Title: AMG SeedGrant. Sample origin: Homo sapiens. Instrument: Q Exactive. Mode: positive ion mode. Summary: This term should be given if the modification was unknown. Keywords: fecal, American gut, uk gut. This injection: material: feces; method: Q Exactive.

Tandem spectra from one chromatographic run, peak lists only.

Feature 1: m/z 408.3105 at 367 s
408.310 ... 34.9, 373.273 ... 62.4, 355.263 ... 100.0, 337.252 ... 30.3, 319.242 ... 4.9

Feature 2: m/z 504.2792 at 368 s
487.253 ... 8.2, 427.232 ... 31.2, 367.212 ... 20.7, 307.190 ... 28.5, 247.169 ... 100.0, 229.159 ... 14.8, 211.147 ... 9.6, 187.148 ... 26.5, 147.117 ... 17.3, 145.101 ... 9.6

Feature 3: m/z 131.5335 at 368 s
116.972 ... 5.9, 115.964 ... 36.2, 113.964 ... 5.1, 106.015 ... 7.5, 97.010 ... 78.2, 88.005 ... 100.0, 87.005 ... 3.3, 86.097 ... 7.6

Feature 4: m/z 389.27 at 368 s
389.269 ... 8.9, 371.258 ... 100.0, 353.247 ... 25.1, 335.236 ... 9.4, 325.252 ... 71.6, 307.242 ... 7.1, 147.117 ... 12.2, 145.101 ... 5.5

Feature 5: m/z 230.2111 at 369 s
230.211 ... 79.5, 212.201 ... 32.3, 202.216 ... 100.0, 184.206 ... 3.4

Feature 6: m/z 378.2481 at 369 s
337.104 ... 7.3, 245.138 ... 64.7, 185.117 ... 100.0, 129.055 ... 4.1, 125.096 ... 15.0, 107.086 ... 24.9, 97.102 ... 3.8, 85.065 ... 13.9, 81.071 ... 7.1, 79.055 ... 7.6

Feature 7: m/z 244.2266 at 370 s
244.227 ... 100.0, 227.200 ... 11.4, 226.216 ... 17.1, 226.180 ... 4.9, 202.216 ... 57.2, 184.206 ... 6.8, 90.055 ... 12.9, 83.086 ... 6.0

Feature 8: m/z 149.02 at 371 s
149.023 ... 100.0, 121.029 ... 12.8, 107.086 ... 2.0, 105.034 ... 56.0, 95.050 ... 2.9, 93.071 ... 1.8

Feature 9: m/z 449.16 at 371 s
444.149 ... 41.7, 426.139 ... 100.0, 421.134 ... 33.6, 408.125 ... 7.7, 403.123 ... 21.9, 385.113 ... 3.1, 383.097 ... 7.8, 183.174 ... 11.2, 98.985 ... 6.4

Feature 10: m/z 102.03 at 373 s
88.024 ... 66.3, 79.018 ... 100.0

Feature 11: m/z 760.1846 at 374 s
725.150 ... 9.8, 577.134 ... 31.2, 385.091 ... 27.5, 193.049 ... 100.0, 149.023 ... 25.1, 89.060 ... 3.0

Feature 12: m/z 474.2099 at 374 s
446.190 ... 7.3, 428.178 ... 53.1, 423.172 ... 22.5, 410.165 ... 8.0, 405.161 ... 100.0, 387.149 ... 15.3, 351.127 ... 5.5

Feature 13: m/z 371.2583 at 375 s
371.257 ... 66.9, 353.247 ... 30.2, 335.237 ... 10.2, 325.252 ... 100.0, 307.242 ... 8.7, 199.148 ... 6.7, 147.117 ... 30.0, 145.101 ... 8.5, 133.086 ... 8.0, 89.060 ... 11.3

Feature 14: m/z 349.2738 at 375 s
349.274 ... 13.4, 331.263 ... 100.0, 303.268 ... 16.4

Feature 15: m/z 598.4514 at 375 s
598.451 ... 71.5, 581.425 ... 67.1, 371.228 ... 21.1, 211.206 ... 38.2, 193.196 ... 12.3, 177.112 ... 35.9, 133.086 ... 88.1, 109.101 ... 12.6, 95.086 ... 11.4, 89.060 ... 100.0

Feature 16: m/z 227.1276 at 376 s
191.179 ... 5.0, 186.185 ... 56.4, 97.102 ... 3.2, 95.086 ... 3.8, 83.086 ... 100.0, 81.070 ... 3.2

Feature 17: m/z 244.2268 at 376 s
244.227 ... 100.0, 227.200 ... 6.7, 226.216 ... 19.7, 226.181 ... 5.9, 216.232 ... 35.7, 202.217 ... 19.8, 198.222 ... 5.1, 190.168 ... 1.5, 90.056 ... 2.2, 83.086 ... 1.7

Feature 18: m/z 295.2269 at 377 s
295.227 ... 81.0, 277.216 ... 100.0, 259.203 ... 7.0, 165.018 ... 6.0, 135.117 ... 6.6, 121.101 ... 8.9, 109.102 ... 8.7, 99.081 ... 7.0, 95.086 ... 12.4, 81.070 ... 6.7

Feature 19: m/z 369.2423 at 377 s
369.242 ... 100.0, 351.231 ... 3.8, 235.169 ... 8.2, 187.111 ... 4.3, 173.096 ... 17.9, 171.080 ... 5.4, 161.096 ... 4.4, 159.080 ... 6.5, 147.080 ... 46.7, 121.065 ... 15.6

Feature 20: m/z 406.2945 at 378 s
389.268 ... 44.5, 371.258 ... 100.0, 353.247 ... 13.9, 329.195 ... 6.9, 325.252 ... 32.5, 149.132 ... 14.5, 107.086 ... 4.6

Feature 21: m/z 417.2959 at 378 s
399.285 ... 98.5, 381.275 ... 18.5, 312.253 ... 100.0, 284.258 ... 18.6, 266.248 ... 12.2, 237.221 ... 26.5, 187.071 ... 5.8, 163.071 ... 12.5, 145.061 ... 76.6, 106.050 ... 52.8

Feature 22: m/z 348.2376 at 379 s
271.190 ... 60.9, 211.169 ... 41.1, 151.148 ... 100.0, 109.101 ... 25.4, 95.086 ... 94.1, 81.070 ... 23.4

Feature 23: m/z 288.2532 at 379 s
288.253 ... 100.0, 270.279 ... 10.7, 270.245 ... 2.0, 260.259 ... 2.0, 242.248 ... 13.7, 227.200 ... 1.6, 226.216 ... 15.7, 120.065 ... 2.0, 106.086 ... 11.5, 88.076 ... 9.7

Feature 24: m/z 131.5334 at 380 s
116.972 ... 7.4, 115.964 ... 30.4, 113.964 ... 4.3, 106.015 ... 7.0, 97.010 ... 85.0, 88.005 ... 100.0, 87.005 ... 3.5, 86.097 ... 6.5

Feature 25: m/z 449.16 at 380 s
444.150 ... 41.9, 426.139 ... 100.0, 421.134 ... 54.9, 408.127 ... 9.5, 403.123 ... 30.5, 383.097 ... 11.2, 381.082 ... 3.2, 183.174 ... 12.3, 98.984 ... 6.3

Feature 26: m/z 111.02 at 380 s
106.015 ... 6.7, 97.010 ... 76.9, 88.005 ... 100.0, 87.004 ... 3.8

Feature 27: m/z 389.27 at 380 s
389.269 ... 10.3, 371.258 ... 100.0, 353.247 ... 25.3, 335.237 ... 10.1, 325.252 ... 74.1, 307.242 ... 7.2, 165.127 ... 5.4, 147.116 ... 12.0

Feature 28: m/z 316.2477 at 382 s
316.245 ... 28.3, 298.237 ... 85.1, 270.279 ... 9.2, 223.206 ... 11.8, 205.195 ... 10.9, 149.132 ... 12.9, 121.101 ... 11.1, 109.101 ... 11.3, 83.086 ... 9.4, 76.040 ... 100.0

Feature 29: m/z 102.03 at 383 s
97.029 ... 3.0, 88.024 ... 63.7, 79.018 ... 100.0

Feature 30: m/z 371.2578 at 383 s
371.257 ... 18.6, 353.247 ... 19.9, 335.236 ... 20.7, 219.174 ... 11.2, 201.163 ... 8.2, 173.096 ... 6.4, 161.096 ... 9.8, 147.080 ... 16.5, 135.080 ... 7.6, 121.065 ... 100.0

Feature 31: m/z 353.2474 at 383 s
353.247 ... 100.0, 335.236 ... 63.9, 233.190 ... 8.0, 201.163 ... 12.2, 175.148 ... 10.4, 173.096 ... 17.3, 161.096 ... 8.2, 147.080 ... 27.7, 135.080 ... 7.5, 121.065 ... 28.7

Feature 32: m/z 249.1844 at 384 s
249.185 ... 100.0, 231.174 ... 8.5, 189.163 ... 11.6, 167.107 ... 3.8, 135.117 ... 38.8, 133.102 ... 3.3, 121.101 ... 13.3, 107.086 ... 8.1, 95.086 ... 7.7, 81.070 ... 3.5

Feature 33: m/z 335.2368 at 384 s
335.237 ... 100.0, 239.143 ... 4.8, 201.164 ... 11.1, 189.128 ... 4.6, 175.148 ... 13.5, 173.096 ... 12.7, 171.081 ... 5.0, 161.133 ... 5.5, 147.080 ... 14.1, 121.065 ... 13.2

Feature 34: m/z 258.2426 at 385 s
258.242 ... 92.1, 240.268 ... 5.1, 240.231 ... 9.3, 227.200 ... 10.3, 216.232 ... 5.8, 202.216 ... 20.2, 184.206 ... 3.1, 104.107 ... 3.9, 76.076 ... 100.0

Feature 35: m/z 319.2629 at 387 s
319.263 ... 77.5, 301.252 ... 57.5, 283.241 ... 100.0, 257.226 ... 25.0, 175.148 ... 18.2, 173.132 ... 11.1, 161.132 ... 15.5, 147.116 ... 12.3, 135.117 ... 18.0, 95.086 ... 12.3

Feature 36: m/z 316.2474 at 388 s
316.247 ... 19.3, 298.271 ... 5.4, 298.238 ... 77.1, 270.280 ... 9.9, 223.205 ... 15.4, 205.195 ... 16.8, 123.117 ... 4.7, 95.086 ... 5.8, 81.070 ... 4.6, 76.040 ... 100.0

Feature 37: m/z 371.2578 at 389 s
371.258 ... 33.3, 353.247 ... 24.6, 335.236 ... 22.3, 325.252 ... 10.8, 219.174 ... 11.0, 201.163 ... 8.1, 161.096 ... 9.2, 147.080 ... 17.4, 135.080 ... 7.9, 121.065 ... 100.0

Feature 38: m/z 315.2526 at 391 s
297.242 ... 30.1, 279.232 ... 100.0, 261.221 ... 15.6, 255.231 ... 22.1, 251.236 ... 25.6, 233.226 ... 24.2, 141.127 ... 86.5, 123.117 ... 16.7, 121.101 ... 40.7, 97.102 ... 17.8

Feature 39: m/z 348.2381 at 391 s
271.190 ... 62.5, 211.169 ... 31.7, 151.148 ... 100.0, 109.101 ... 20.9, 95.086 ... 58.1, 81.070 ... 15.1

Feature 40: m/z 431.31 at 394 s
431.315 ... 8.8, 413.301 ... 96.1, 395.290 ... 19.2, 326.268 ... 100.0, 298.274 ... 37.1, 280.263 ... 19.8, 251.237 ... 6.3, 163.071 ... 12.2, 145.061 ... 67.7, 106.050 ... 42.4

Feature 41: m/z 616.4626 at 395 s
616.462 ... 65.2, 599.436 ... 44.3, 459.279 ... 26.2, 273.242 ... 8.1, 221.138 ... 10.2, 177.112 ... 37.5, 133.086 ... 93.8, 89.060 ... 100.0, 87.045 ... 8.5, 85.102 ... 18.4

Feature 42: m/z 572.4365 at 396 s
572.436 ... 54.7, 555.410 ... 51.6, 415.253 ... 36.3, 273.242 ... 7.4, 221.138 ... 10.6, 177.112 ... 40.3, 141.164 ... 8.0, 133.086 ... 88.1, 89.060 ... 100.0, 85.102 ... 15.8

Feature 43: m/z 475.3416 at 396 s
457.331 ... 34.3, 439.320 ... 78.2, 421.309 ... 12.9, 411.329 ... 13.4, 217.122 ... 6.6, 205.122 ... 32.3, 203.107 ... 16.5, 191.106 ... 7.5, 165.091 ... 100.0, 149.096 ... 5.5

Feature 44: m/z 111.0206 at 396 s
106.015 ... 5.1, 97.010 ... 76.3, 88.005 ... 100.0, 87.005 ... 3.4

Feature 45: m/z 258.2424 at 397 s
258.242 ... 100.0, 240.232 ... 19.1, 230.248 ... 46.1, 212.237 ... 2.5

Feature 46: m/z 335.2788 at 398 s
335.278 ... 10.1, 195.123 ... 100.0, 177.112 ... 10.7, 151.096 ... 7.0, 133.086 ... 41.7, 107.071 ... 7.2, 89.060 ... 60.0, 85.102 ... 11.2

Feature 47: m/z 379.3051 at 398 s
379.304 ... 14.0, 239.149 ... 92.7, 195.122 ... 7.2, 177.112 ... 15.8, 151.096 ... 9.0, 133.086 ... 95.7, 89.060 ... 100.0, 85.102 ... 14.2

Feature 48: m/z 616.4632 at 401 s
616.463 ... 49.0, 599.436 ... 37.3, 459.278 ... 17.8, 221.138 ... 16.6, 177.112 ... 39.1, 133.086 ... 89.1, 117.091 ... 8.1, 89.060 ... 100.0, 87.044 ... 15.1, 85.102 ... 21.6

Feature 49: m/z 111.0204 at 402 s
106.015 ... 5.7, 97.010 ... 76.1, 88.005 ... 100.0, 87.005 ... 3.1

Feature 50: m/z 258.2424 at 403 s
258.242 ... 100.0, 240.232 ... 32.7, 230.248 ... 77.2

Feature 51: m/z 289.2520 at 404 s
289.252 ... 100.0, 271.242 ... 45.5, 231.210 ... 20.7, 163.148 ... 11.6, 161.132 ... 11.1, 149.132 ... 20.7, 121.101 ... 12.8, 109.101 ... 14.9, 95.086 ... 16.1, 81.070 ... 11.6

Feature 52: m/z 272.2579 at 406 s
272.259 ... 100.0, 254.247 ... 13.1, 230.248 ... 89.9, 212.237 ... 10.9, 90.092 ... 8.7, 87.044 ... 4.3

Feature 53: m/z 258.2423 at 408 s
258.242 ... 100.0, 240.232 ... 32.2, 230.247 ... 80.5, 212.237 ... 3.5

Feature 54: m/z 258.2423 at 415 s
258.242 ... 100.0, 240.232 ... 29.8, 230.248 ... 81.3, 212.237 ... 2.9

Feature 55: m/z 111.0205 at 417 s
106.015 ... 5.0, 97.010 ... 78.6, 88.005 ... 100.0, 87.005 ... 3.4

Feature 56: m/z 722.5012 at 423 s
722.503 ... 100.0, 705.477 ... 46.0, 291.231 ... 39.9, 247.205 ... 22.8, 177.112 ... 36.4, 133.086 ... 88.5, 131.070 ... 16.1, 89.060 ... 91.6, 87.045 ... 27.6, 85.102 ... 16.1

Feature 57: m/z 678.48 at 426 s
678.477 ... 100.0, 661.451 ... 60.3, 291.231 ... 42.0, 247.205 ... 23.0, 177.112 ... 31.8, 133.086 ... 77.9, 131.070 ... 12.3, 89.060 ... 73.0, 87.044 ... 19.5, 85.102 ... 14.1

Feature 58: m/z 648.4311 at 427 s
648.431 ... 100.0, 631.406 ... 19.0, 291.231 ... 31.6, 247.205 ... 13.6, 175.096 ... 17.2, 133.086 ... 24.9, 131.070 ... 18.7, 103.039 ... 78.2, 89.060 ... 26.1, 87.045 ... 38.5

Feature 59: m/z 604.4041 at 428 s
604.405 ... 100.0, 587.378 ... 29.2, 461.237 ... 24.0, 291.231 ... 34.6, 175.096 ... 27.3, 133.086 ... 25.7, 131.070 ... 28.4, 103.039 ... 86.7, 89.060 ... 27.8, 87.045 ... 46.6

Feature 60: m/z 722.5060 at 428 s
722.504 ... 100.0, 705.478 ... 46.7, 291.231 ... 36.1, 247.206 ... 17.8, 177.112 ... 30.0, 133.086 ... 75.4, 131.070 ... 12.4, 89.060 ... 73.2, 87.045 ... 21.6, 85.102 ... 11.8

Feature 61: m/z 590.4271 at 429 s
590.426 ... 84.1, 573.399 ... 100.0, 447.259 ... 22.0, 291.231 ... 50.3, 247.205 ... 24.4, 177.112 ... 31.9, 165.091 ... 21.1, 133.086 ... 87.0, 89.060 ... 83.1, 85.102 ... 15.8

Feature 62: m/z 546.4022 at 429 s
546.399 ... 51.3, 529.373 ... 100.0, 403.232 ... 38.9, 291.231 ... 37.2, 247.205 ... 17.9, 177.112 ... 28.1, 165.091 ... 20.5, 133.086 ... 66.5, 121.065 ... 15.1, 89.060 ... 61.8

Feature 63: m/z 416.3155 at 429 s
375.289 ... 26.2, 357.278 ... 100.0, 339.268 ... 29.4, 321.257 ... 6.5, 175.148 ... 5.9, 161.132 ... 8.8, 149.132 ... 4.0, 147.117 ... 6.5, 135.117 ... 9.9, 121.101 ... 3.8

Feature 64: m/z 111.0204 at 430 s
106.015 ... 6.7, 97.010 ... 81.1, 88.005 ... 100.0, 87.005 ... 6.1

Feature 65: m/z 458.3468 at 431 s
458.347 ... 9.0, 441.321 ... 75.1, 315.180 ... 100.0, 291.231 ... 12.2, 209.117 ... 12.3, 165.091 ... 24.6, 133.086 ... 35.3, 121.065 ... 21.1, 89.060 ... 32.3, 85.102 ... 9.4

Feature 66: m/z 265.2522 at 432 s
265.252 ... 100.0, 247.242 ... 46.0, 149.132 ... 12.9, 135.117 ... 18.8, 121.101 ... 15.8, 109.101 ... 14.8, 97.102 ... 16.0, 95.086 ... 19.6, 83.086 ... 14.5, 81.070 ... 14.3

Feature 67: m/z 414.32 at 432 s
397.294 ... 27.9, 291.232 ... 3.1, 271.154 ... 100.0, 209.117 ... 6.9, 177.112 ... 4.1, 165.091 ... 19.1, 133.086 ... 12.5, 121.065 ... 18.5, 89.060 ... 16.3, 85.102 ... 7.0

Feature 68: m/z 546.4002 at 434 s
546.400 ... 44.2, 529.373 ... 100.0, 403.232 ... 35.9, 291.231 ... 36.1, 247.205 ... 17.1, 177.112 ... 29.2, 165.091 ... 19.8, 133.086 ... 66.5, 121.065 ... 17.1, 89.060 ... 64.3

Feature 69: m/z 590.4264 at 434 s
590.426 ... 79.1, 573.399 ... 100.0, 447.258 ... 23.7, 291.231 ... 50.8, 247.205 ... 20.6, 177.112 ... 39.4, 165.091 ... 19.5, 133.086 ... 92.1, 121.065 ... 18.9, 89.060 ... 84.4

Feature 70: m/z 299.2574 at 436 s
299.258 ... 100.0, 263.236 ... 26.7, 245.226 ... 18.0, 111.117 ... 19.8, 109.101 ... 21.5, 99.081 ... 15.5, 97.102 ... 34.5, 95.086 ... 25.5, 83.086 ... 30.2, 81.070 ... 16.1

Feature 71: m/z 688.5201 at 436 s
688.520 ... 79.3, 671.493 ... 41.4, 301.273 ... 11.0, 257.247 ... 13.7, 221.138 ... 9.6, 177.112 ... 34.3, 133.086 ... 78.9, 117.091 ... 10.5, 89.060 ... 100.0, 85.102 ... 14.2

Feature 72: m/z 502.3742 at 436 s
502.374 ... 25.4, 485.347 ... 100.0, 359.206 ... 75.6, 291.231 ... 31.8, 209.117 ... 12.8, 177.112 ... 20.8, 165.091 ... 27.7, 133.086 ... 53.0, 121.065 ... 18.9, 89.060 ... 50.9

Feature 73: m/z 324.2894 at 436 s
324.290 ... 100.0, 307.262 ... 11.7, 283.263 ... 48.8, 265.252 ... 67.1, 247.241 ... 46.9, 163.148 ... 14.6, 149.132 ... 11.5, 95.086 ... 21.4, 85.102 ... 12.2, 81.070 ... 11.8

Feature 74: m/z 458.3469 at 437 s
458.345 ... 10.0, 441.321 ... 77.0, 315.180 ... 100.0, 291.231 ... 12.7, 209.117 ... 14.4, 177.112 ... 8.4, 165.091 ... 21.8, 133.086 ... 36.4, 121.065 ... 21.7, 89.060 ... 32.4

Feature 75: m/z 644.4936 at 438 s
644.493 ... 81.6, 627.467 ... 59.2, 459.280 ... 13.0, 301.273 ... 14.1, 257.247 ... 19.0, 221.138 ... 10.8, 177.112 ... 38.2, 133.086 ... 86.9, 89.060 ... 100.0, 85.102 ... 15.0

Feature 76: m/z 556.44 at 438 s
556.441 ... 44.6, 539.415 ... 53.6, 371.227 ... 52.1, 301.274 ... 7.6, 283.174 ... 8.4, 221.138 ... 9.7, 177.112 ... 38.0, 133.086 ... 100.0, 89.060 ... 98.1, 85.102 ... 13.9

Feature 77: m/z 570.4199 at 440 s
570.420 ... 74.7, 553.391 ... 34.5, 385.207 ... 19.8, 257.247 ... 23.3, 177.112 ... 19.3, 147.065 ... 17.4, 133.086 ... 42.1, 103.039 ... 100.0, 89.060 ... 58.1, 85.102 ... 21.0

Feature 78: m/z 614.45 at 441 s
614.446 ... 96.0, 597.419 ... 34.4, 301.272 ... 20.0, 257.246 ... 19.2, 177.112 ... 28.0, 147.065 ... 18.7, 133.086 ... 64.3, 103.039 ... 100.0, 89.060 ... 83.4, 85.102 ... 23.1

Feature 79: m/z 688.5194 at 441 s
688.520 ... 91.4, 671.493 ... 47.2, 301.273 ... 14.2, 257.247 ... 16.6, 221.138 ... 9.7, 177.112 ... 35.0, 133.086 ... 87.4, 117.091 ... 13.4, 89.060 ... 100.0, 85.102 ... 14.3

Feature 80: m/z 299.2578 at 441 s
299.258 ... 100.0, 263.237 ... 41.4, 245.226 ... 33.7, 141.127 ... 56.2, 123.117 ... 22.2, 111.117 ... 24.5, 97.102 ... 40.5, 95.086 ... 21.9, 83.086 ... 31.5, 81.070 ... 29.2

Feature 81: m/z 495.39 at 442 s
495.389 ... 14.8, 327.201 ... 12.8, 301.273 ... 5.1, 257.247 ... 8.9, 177.112 ... 23.4, 155.010 ... 12.8, 133.086 ... 70.0, 117.091 ... 5.8, 89.060 ... 100.0, 85.102 ... 16.7

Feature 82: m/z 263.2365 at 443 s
263.237 ... 100.0, 245.226 ... 53.4, 175.148 ... 9.0, 135.117 ... 8.7, 133.101 ... 8.7, 123.117 ... 10.5, 121.101 ... 9.4, 109.101 ... 12.5, 95.086 ... 14.2, 81.070 ... 15.0

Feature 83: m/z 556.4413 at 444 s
556.441 ... 56.0, 539.415 ... 87.8, 371.227 ... 22.2, 301.273 ... 12.6, 257.247 ... 18.2, 221.138 ... 9.5, 177.112 ... 35.0, 133.086 ... 78.8, 89.060 ... 100.0, 85.102 ... 17.8

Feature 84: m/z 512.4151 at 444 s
512.415 ... 39.2, 495.389 ... 100.0, 327.201 ... 28.1, 301.273 ... 13.8, 257.247 ... 15.7, 221.138 ... 7.0, 177.112 ... 28.6, 133.086 ... 74.3, 89.060 ... 94.2, 85.102 ... 16.2

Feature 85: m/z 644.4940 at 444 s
644.494 ... 84.6, 627.467 ... 57.0, 459.279 ... 11.1, 301.273 ... 13.3, 257.247 ... 17.9, 177.112 ... 37.2, 133.086 ... 85.2, 117.091 ... 10.6, 89.060 ... 100.0, 85.102 ... 15.8

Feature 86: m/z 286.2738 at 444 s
286.274 ... 100.0, 268.263 ... 16.7, 258.279 ... 41.0, 240.268 ... 2.0

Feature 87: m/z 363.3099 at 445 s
363.310 ... 49.4, 257.247 ... 4.2, 195.123 ... 71.0, 177.112 ... 14.8, 151.096 ... 8.0, 133.086 ... 53.4, 107.071 ... 8.0, 97.101 ... 3.3, 89.060 ... 100.0, 85.102 ... 15.3

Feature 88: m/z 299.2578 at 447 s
299.257 ... 100.0, 281.247 ... 30.4, 263.236 ... 49.1, 245.226 ... 45.8, 141.127 ... 43.8, 111.117 ... 31.2, 97.101 ... 44.8, 95.086 ... 33.2, 83.086 ... 36.3, 81.070 ... 29.1

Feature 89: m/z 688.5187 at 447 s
688.520 ... 81.1, 671.494 ... 45.1, 301.273 ... 11.5, 257.247 ... 17.9, 221.138 ... 10.3, 177.112 ... 35.5, 133.086 ... 86.3, 117.091 ... 14.5, 89.060 ... 100.0, 85.102 ... 16.0

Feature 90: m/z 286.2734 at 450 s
286.274 ... 100.0, 268.263 ... 30.1, 258.279 ... 74.3, 240.268 ... 2.3

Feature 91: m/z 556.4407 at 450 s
556.441 ... 47.6, 539.415 ... 76.7, 371.227 ... 20.3, 301.273 ... 11.1, 257.247 ... 17.9, 221.138 ... 8.4, 177.112 ... 36.9, 133.086 ... 78.2, 89.060 ... 100.0, 85.102 ... 14.4

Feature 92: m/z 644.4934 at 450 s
644.494 ... 71.6, 627.467 ... 49.8, 301.273 ... 10.7, 257.247 ... 14.4, 221.138 ... 9.7, 177.112 ... 34.5, 133.086 ... 79.8, 117.091 ... 10.7, 89.060 ... 100.0, 85.102 ... 15.3

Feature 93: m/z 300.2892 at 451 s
300.289 ... 100.0, 283.263 ... 23.7, 282.278 ... 7.4, 258.279 ... 10.3, 240.232 ... 5.2, 109.101 ... 1.9, 95.086 ... 3.4, 85.102 ... 2.2, 83.086 ... 2.0, 81.070 ... 1.9

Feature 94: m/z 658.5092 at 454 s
658.510 ... 79.3, 641.483 ... 38.4, 459.279 ... 35.7, 271.262 ... 11.6, 221.138 ... 9.8, 177.112 ... 40.6, 133.086 ... 90.3, 89.060 ... 100.0, 87.045 ... 10.4, 85.102 ... 14.5

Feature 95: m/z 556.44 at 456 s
556.442 ... 52.0, 539.415 ... 82.6, 521.420 ... 17.7, 371.228 ... 16.3, 257.248 ... 18.6, 177.112 ... 37.8, 133.086 ... 81.7, 131.070 ... 49.4, 117.091 ... 20.4, 89.060 ... 100.0

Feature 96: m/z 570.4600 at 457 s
570.457 ... 64.2, 553.430 ... 64.5, 371.227 ... 66.7, 271.263 ... 10.7, 221.138 ... 8.9, 177.112 ... 37.5, 133.086 ... 94.6, 117.091 ... 8.9, 89.060 ... 100.0, 85.102 ... 15.4

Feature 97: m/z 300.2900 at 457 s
300.289 ... 100.0, 283.263 ... 15.9, 282.279 ... 17.1, 264.240 ... 4.6, 258.278 ... 15.9, 246.229 ... 4.6, 240.231 ... 9.6, 95.086 ... 2.5, 83.086 ... 2.3, 81.070 ... 5.6

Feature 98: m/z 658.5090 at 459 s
658.509 ... 61.9, 641.482 ... 43.8, 315.289 ... 11.2, 271.263 ... 15.6, 221.138 ... 8.8, 177.112 ... 33.3, 133.086 ... 78.3, 117.091 ... 11.3, 89.060 ... 100.0, 85.102 ... 14.5

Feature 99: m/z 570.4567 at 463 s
570.457 ... 58.1, 553.430 ... 83.6, 371.227 ... 19.5, 315.289 ... 12.4, 271.263 ... 17.9, 221.138 ... 8.9, 177.112 ... 34.3, 133.086 ... 77.9, 89.060 ... 100.0, 85.102 ... 14.8

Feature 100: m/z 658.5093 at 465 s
658.509 ... 78.1, 641.483 ... 52.1, 459.279 ... 9.7, 315.289 ... 11.8, 271.263 ... 14.6, 177.112 ... 36.4, 133.086 ... 76.9, 117.091 ... 12.0, 89.060 ... 100.0, 85.102 ... 14.7

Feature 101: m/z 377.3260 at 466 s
377.327 ... 22.5, 195.123 ... 100.0, 177.112 ... 11.6, 151.096 ... 8.1, 133.086 ... 48.5, 107.071 ... 8.0, 89.060 ... 72.4, 85.102 ... 11.8

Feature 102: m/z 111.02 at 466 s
106.015 ... 6.2, 97.010 ... 85.1, 88.005 ... 100.0, 87.005 ... 12.8

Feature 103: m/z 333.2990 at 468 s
333.301 ... 11.3, 151.096 ... 80.5, 133.086 ... 31.7, 107.070 ... 6.8, 89.060 ... 100.0, 85.102 ... 14.7

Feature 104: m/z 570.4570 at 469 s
570.456 ... 58.2, 553.430 ... 83.9, 371.227 ... 21.7, 315.289 ... 13.7, 271.263 ... 18.6, 221.138 ... 10.8, 177.112 ... 40.2, 133.086 ... 83.6, 89.060 ... 100.0, 85.102 ... 15.1

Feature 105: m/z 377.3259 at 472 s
377.326 ... 59.0, 271.263 ... 3.7, 195.123 ... 76.5, 177.112 ... 15.9, 151.097 ... 8.6, 133.086 ... 60.4, 107.071 ... 11.4, 97.102 ... 3.2, 89.060 ... 100.0, 85.102 ... 14.5

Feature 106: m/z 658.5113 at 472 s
658.510 ... 77.7, 641.483 ... 46.6, 459.280 ... 10.6, 315.289 ... 10.6, 271.263 ... 12.7, 177.112 ... 38.6, 133.086 ... 84.5, 117.091 ... 12.3, 89.060 ... 100.0, 85.102 ... 12.8

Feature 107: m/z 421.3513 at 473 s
421.353 ... 30.2, 271.262 ... 7.8, 239.149 ... 39.9, 177.112 ... 13.0, 151.096 ... 6.8, 133.086 ... 66.8, 89.060 ... 100.0, 85.102 ... 13.0

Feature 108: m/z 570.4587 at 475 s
570.458 ... 39.5, 553.430 ... 65.7, 371.227 ... 19.1, 271.263 ... 14.5, 177.112 ... 35.3, 175.133 ... 13.3, 133.086 ... 73.4, 117.091 ... 32.8, 89.060 ... 100.0, 85.102 ... 12.6

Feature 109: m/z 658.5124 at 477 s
658.510 ... 52.8, 641.481 ... 35.3, 315.289 ... 10.0, 271.262 ... 10.3, 177.112 ... 36.1, 133.086 ... 81.9, 117.091 ... 15.2, 89.060 ... 100.0, 87.045 ... 12.4, 85.102 ... 15.7

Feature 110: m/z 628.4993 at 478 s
628.499 ... 61.2, 611.472 ... 46.9, 415.253 ... 46.8, 283.175 ... 7.4, 221.138 ... 11.9, 197.226 ... 8.0, 177.112 ... 44.2, 133.086 ... 99.6, 89.060 ... 100.0, 85.102 ... 11.3

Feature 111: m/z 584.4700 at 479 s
584.473 ... 48.1, 567.446 ... 53.2, 371.227 ... 64.7, 283.175 ... 9.9, 221.138 ... 10.1, 197.226 ... 8.3, 177.112 ... 45.0, 133.086 ... 98.9, 89.060 ... 100.0, 85.102 ... 10.7

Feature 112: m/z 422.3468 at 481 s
405.320 ... 74.2, 285.278 ... 28.3, 209.102 ... 66.1, 191.091 ... 32.4, 163.096 ... 100.0, 147.101 ... 57.4, 103.076 ... 27.2, 103.039 ... 64.9, 89.060 ... 36.7, 87.045 ... 33.8

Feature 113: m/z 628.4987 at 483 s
628.498 ... 61.7, 611.472 ... 54.4, 415.253 ... 14.6, 329.305 ... 13.3, 285.279 ... 14.7, 177.112 ... 34.7, 133.086 ... 79.0, 117.091 ... 10.8, 89.060 ... 100.0, 85.102 ... 15.7

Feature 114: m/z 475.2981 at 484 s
475.297 ... 11.0, 419.234 ... 45.0, 363.171 ... 100.0, 307.109 ... 41.8, 251.046 ... 15.3

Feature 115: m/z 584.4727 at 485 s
584.473 ... 42.0, 567.446 ... 62.7, 371.227 ... 15.0, 329.305 ... 10.6, 285.279 ... 11.6, 221.138 ... 6.8, 177.112 ... 30.6, 133.086 ... 78.7, 89.060 ... 100.0, 85.102 ... 14.7

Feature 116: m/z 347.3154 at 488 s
347.315 ... 9.6, 151.096 ... 80.0, 133.086 ... 30.2, 107.071 ... 7.9, 89.060 ... 100.0, 85.102 ... 15.0

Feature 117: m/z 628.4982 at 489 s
628.499 ... 71.5, 611.472 ... 62.2, 415.253 ... 15.6, 329.305 ... 11.0, 285.278 ... 14.9, 221.138 ... 10.3, 177.112 ... 32.3, 133.086 ... 76.2, 89.060 ... 100.0, 85.102 ... 15.2

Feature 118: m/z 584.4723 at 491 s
584.473 ... 58.2, 567.446 ... 78.0, 371.227 ... 23.3, 329.304 ... 11.6, 285.278 ... 15.7, 221.138 ... 8.9, 177.112 ... 35.9, 133.086 ... 80.6, 89.060 ... 100.0, 85.102 ... 15.8
